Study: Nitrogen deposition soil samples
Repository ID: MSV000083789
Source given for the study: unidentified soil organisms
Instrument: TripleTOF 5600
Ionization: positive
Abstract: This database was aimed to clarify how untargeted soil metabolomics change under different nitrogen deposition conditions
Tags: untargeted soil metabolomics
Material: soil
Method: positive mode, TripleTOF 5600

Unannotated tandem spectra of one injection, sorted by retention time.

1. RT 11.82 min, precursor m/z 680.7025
621.6299 100
645.6296 81
663.4505 26
383.4021 25
381.3818 25
355.3773 17
607.4126 16
495.2798 14
662.5880 13
364.3627 12
644.6102 11
338.3367 10
509.5020 10
663.6157 9
663.6586 9
645.6581 9
366.3666 8
355.3624 8
663.6318 7
100.1149 5
495.2562 5
621.6631 4
338.3501 4
664.4290 4

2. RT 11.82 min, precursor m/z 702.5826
667.6136 100
666.6027 81
386.3425 36
685.6248 33
384.3262 32
401.3552 30
402.3565 24
385.3314 23
684.6089 19
403.3697 15
639.5827 5
355.2995 5
105.0712 4
356.3038 3
643.6025 2
367.3004 2
131.0859 2

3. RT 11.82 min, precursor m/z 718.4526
665.5953 100
701.6166 47
384.3261 37
401.3524 30
683.6070 22
355.3011 4
506.4534 3
367.2998 2

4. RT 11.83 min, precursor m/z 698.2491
509.4907 100
618.5472 46
221.0844 42
369.1198 31
680.6054 25
295.1040 22
618.5271 22
281.0527 20
680.6281 19
698.2393 19
551.5096 19
207.0327 18
662.6061 13
681.2668 13
619.5141 11
681.5020 10
384.3215 10
644.6133 9
681.5864 8
299.2450 6
663.6021 6
416.3965 5
681.2869 5
147.0642 5
73.0477 5
80.0483 4
681.5482 4
681.2156 4
681.4294 4
667.6622 4
655.4847 4
375.3427 4
136.1120 3
416.3788 3
382.3806 3
667.6018 3

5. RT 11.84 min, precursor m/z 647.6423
647.6385 100
383.3989 40
381.3796 33
100.1113 15
366.3832 11
587.4757 3
364.3545 2

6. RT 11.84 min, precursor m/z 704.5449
704.5446 100
164.0938 16
669.6165 15
668.6035 15
687.6241 6
386.3373 5
385.3344 4
403.3575 4
387.3441 3
402.3552 3
404.3627 2
388.3494 2
384.3273 2
689.6125 2
641.5927 2
401.3454 1
387.3222 1
575.5018 1
666.5881 1
405.3817 1
575.5232 1
686.6105 1
686.6305 1
641.5748 1
640.6099 1
195.0033 1

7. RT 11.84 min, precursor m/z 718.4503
665.5959 100
701.6156 49
384.3266 35
401.3522 31
683.6046 23
506.4524 6
355.2994 4
638.4938 4

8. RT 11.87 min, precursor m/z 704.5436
704.5447 100
164.0939 15
669.6143 10
668.6086 10
386.3379 5
385.3323 3
687.6301 3
402.3582 2
666.6061 2
387.3543 2
668.5731 2
686.6181 2
403.3643 2
384.3297 1
388.3522 1
401.3586 1
387.3381 1
404.3636 1
641.5880 1
667.5970 1
669.6717 1
641.6246 1
403.3476 1
195.0036 1

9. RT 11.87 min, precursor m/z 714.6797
669.6242 100
704.6417 95
704.6084 85
696.6469 77
164.0910 47
386.3449 47
704.5402 37
467.4614 36
415.3716 28
414.3734 26
432.4135 25
697.6611 23
403.3738 19
441.3072 16
387.3357 11
385.3214 11
74.1030 11
105.0732 10
386.3298 10
679.6151 10
384.3309 9
704.5706 8
485.4720 8
704.5150 7
696.6193 7
669.6749 7
618.5248 6
147.1031 6
551.4945 6
122.1009 6
431.3953 5
95.0894 5
177.0877 3
678.6580 3
131.0863 3
368.3074 2

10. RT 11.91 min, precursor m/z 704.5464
704.5468 100
669.6157 32
668.6017 27
164.0935 21
687.6280 11
385.3275 9
386.3333 8
403.3557 7
387.3442 7
686.6146 6
402.3510 5
388.3483 4
575.5058 4
384.3282 3
641.5916 3
401.3593 3
666.6023 3
667.5923 2
404.3614 2
686.5915 2
357.2978 2
404.3991 2
659.5937 1
356.3048 1
405.3726 1
510.5055 1
117.0689 1
358.3104 1

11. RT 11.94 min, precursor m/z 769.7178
751.6908 100
751.7162 62
665.5933 46
487.4598 22
701.6168 22
401.3536 20
470.4534 18
710.6660 18
102.1298 15
751.7679 14
734.5837 14
384.3200 13
670.6353 13
384.3366 10
487.4388 7
105.0687 7
122.0925 6

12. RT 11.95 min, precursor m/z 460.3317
381.2884 100
460.3305 91
297.1988 55
255.1482 39
339.2356 28
213.1080 22
339.2516 14
167.0848 13
60.0833 10
213.0892 4
94.0680 4
136.1134 3

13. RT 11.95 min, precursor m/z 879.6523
195.0356 100
879.6429 98
667.6123 36
685.6264 25
116.9707 13
401.3535 9
667.5750 7
386.3437 4

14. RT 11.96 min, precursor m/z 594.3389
576.5582 100
60.0866 28
355.0633 13
95.0848 3

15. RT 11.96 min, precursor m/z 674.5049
639.5703 100
358.3087 42
384.3251 20
401.3490 18
375.3339 17
657.5836 14
657.6031 6
105.0704 6
657.5575 4
355.3017 3
133.0851 3
657.4890 3
131.0880 3
657.4346 2
177.1080 2

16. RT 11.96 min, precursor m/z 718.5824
665.5939 100
701.6149 51
384.3249 40
401.3516 34
683.6034 21
355.2986 5
506.4544 2

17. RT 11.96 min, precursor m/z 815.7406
384.3231 100
401.3598 38
665.6127 16
752.7073 16
665.5795 13
385.3180 13
666.6182 11
105.0727 10
184.0740 9
355.3055 9
621.6233 9
367.3017 7
355.2869 7
781.2955 7
780.6797 7
770.7075 7
131.0856 5
654.6184 5
636.6027 5
114.0940 4
163.0761 4
215.1798 3
367.2884 3
187.1493 3
325.1324 3
265.1190 3
385.3438 2
339.2896 2
337.3048 2
145.0961 2
130.1603 2

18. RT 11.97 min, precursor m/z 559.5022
559.5005 100
542.3862 8
178.1285 3
45.0377 2
57.0744 1
89.0586 1

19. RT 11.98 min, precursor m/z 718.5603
665.5965 100
701.6166 51
384.3257 39
401.3531 33
683.6074 18
718.5611 8
355.3003 4
506.4524 2
367.2978 2

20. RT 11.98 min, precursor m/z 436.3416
87.0461 100
149.0255 80
163.0764 67
133.0621 61
107.0513 38
251.1094 38
209.1145 37
295.1388 33
350.2612 27
145.0644 23
46.0677 22
80.0493 20
207.0719 18
279.1615 16
135.0782 15
121.0324 14
159.0815 12
119.0477 10
91.0554 9
195.1255 9
73.0317 8
269.1130 5
167.0330 4
121.0627 4
105.0687 3
71.0878 3

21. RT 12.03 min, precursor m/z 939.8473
639.5781 100
358.3115 17
921.8305 16
401.3539 15
384.3272 15
375.3378 14
665.5995 3

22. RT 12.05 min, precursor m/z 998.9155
639.5818 100
939.8418 82
998.9244 49
401.3549 16
921.8452 13
384.3271 12
375.3378 12
981.8372 11
358.3118 10
981.8794 4
963.8542 3
921.7978 3
665.5699 3

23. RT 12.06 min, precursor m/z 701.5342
665.5950 100
384.3269 48
401.3530 40
683.6062 19
355.2999 7
367.3002 3
131.0868 3
105.0708 3
666.6018 2

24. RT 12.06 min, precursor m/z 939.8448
639.5798 100
939.8483 83
384.3228 29
401.3509 18
358.3109 15
921.8570 13
375.3325 12
921.8195 7
665.6090 6
355.2980 3
665.5699 2
105.0710 2

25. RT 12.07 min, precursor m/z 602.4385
334.2444 100
585.4177 98
602.4394 74
133.0867 51
89.0613 43
352.2493 33
177.1145 19
71.0886 18
117.0920 15
352.2632 13
124.0117 12
283.2640 6
133.0660 4

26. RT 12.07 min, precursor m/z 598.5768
580.5585 100
284.2951 26
314.3027 16
266.2811 6
213.0959 3

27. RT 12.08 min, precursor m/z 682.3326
646.6284 100
382.3901 21
664.6439 19
381.3805 16
664.6199 10
365.3617 7
100.1124 5
645.6295 4
682.3274 4
364.3643 3
619.6221 3

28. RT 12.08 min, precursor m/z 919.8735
619.6071 100
919.8788 97
901.8665 34
355.3617 4
355.3796 4
381.3878 2

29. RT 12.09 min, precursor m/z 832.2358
832.2372 100
355.0674 71
281.0515 30
221.0855 13
429.0876 12
341.0177 11
415.0386 10
503.1033 9
267.0033 7
577.1240 5
147.0654 4
207.0372 4
295.1047 3
400.9835 3
73.0485 3
326.9659 3
369.1213 2

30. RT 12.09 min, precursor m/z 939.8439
639.5780 100
939.8396 56
375.3339 19
401.3515 18
358.3082 16
384.3287 11
921.8243 9
921.8500 4
639.5224 3

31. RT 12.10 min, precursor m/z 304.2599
91.0548 100
212.2349 49
58.0682 14
220.1664 9
262.2241 6
94.0652 5
65.0394 2

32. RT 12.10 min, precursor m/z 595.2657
595.2665 100
577.5699 44
339.3467 9
338.3405 7
320.3321 3
321.3289 3
577.6248 3
576.5950 2
256.2664 2
81.0719 2
256.2534 2
413.1994 2
257.2668 1
95.0863 1
324.3270 1
271.2887 1

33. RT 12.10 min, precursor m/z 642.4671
642.4694 100
563.4489 52
360.3210 43
318.2795 40
563.4665 37
557.2515 35
624.5961 30
624.5837 25
624.6145 20
563.4211 19
359.3173 17
592.5374 14
557.2264 14
298.3054 14
343.1583 11
80.0473 11
386.3354 10
595.2722 10
145.0717 10
577.5654 9
195.0468 6
83.0857 5
298.3162 3

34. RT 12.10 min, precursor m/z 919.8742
919.8698 100
619.6108 88
901.8667 10
381.3831 8
355.3681 7
901.8434 5
901.9008 3
364.3608 3
637.6245 2

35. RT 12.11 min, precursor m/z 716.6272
639.5809 100
358.3120 41
699.6162 38
663.5576 32
384.3261 25
667.6030 25
401.3491 23
681.5878 23
375.3326 19
685.6345 18
657.6014 18
105.0711 17
400.3464 16
681.6060 14
657.6113 14
699.5737 11
386.3315 11
685.6012 11
671.6159 11
403.3503 8
403.3685 8
387.3377 8
382.3033 8
375.3547 8
680.6194 7
401.3289 5
358.2979 5
657.5773 4

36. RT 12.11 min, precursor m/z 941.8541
640.5850 100
641.5834 52
386.3343 14
375.3276 13
641.5529 13
376.3366 10
401.3402 7
359.3057 7

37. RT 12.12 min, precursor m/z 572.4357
572.4297 100
555.4101 34
229.2069 24
133.0839 16
177.1130 14
89.0619 11
282.2772 6
273.2405 6
133.0635 4
415.2603 4
45.0368 4

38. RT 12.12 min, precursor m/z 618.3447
334.2452 100
201.1207 77
618.3477 45
481.1835 40
334.2282 33
129.0575 31
201.1104 26
85.1010 25
600.4406 22
183.1029 12

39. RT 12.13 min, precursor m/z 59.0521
43.0209 100
42.0140 10
59.0488 5

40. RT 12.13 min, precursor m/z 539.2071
539.2130 100
282.0475 21
284.0508 21
506.1148 19
283.0445 12
149.0620 11
147.0661 10
283.0612 10
281.0489 9
328.9692 7
522.1393 6
417.0275 5
73.0493 5
222.0927 4
506.0932 3
327.9659 2
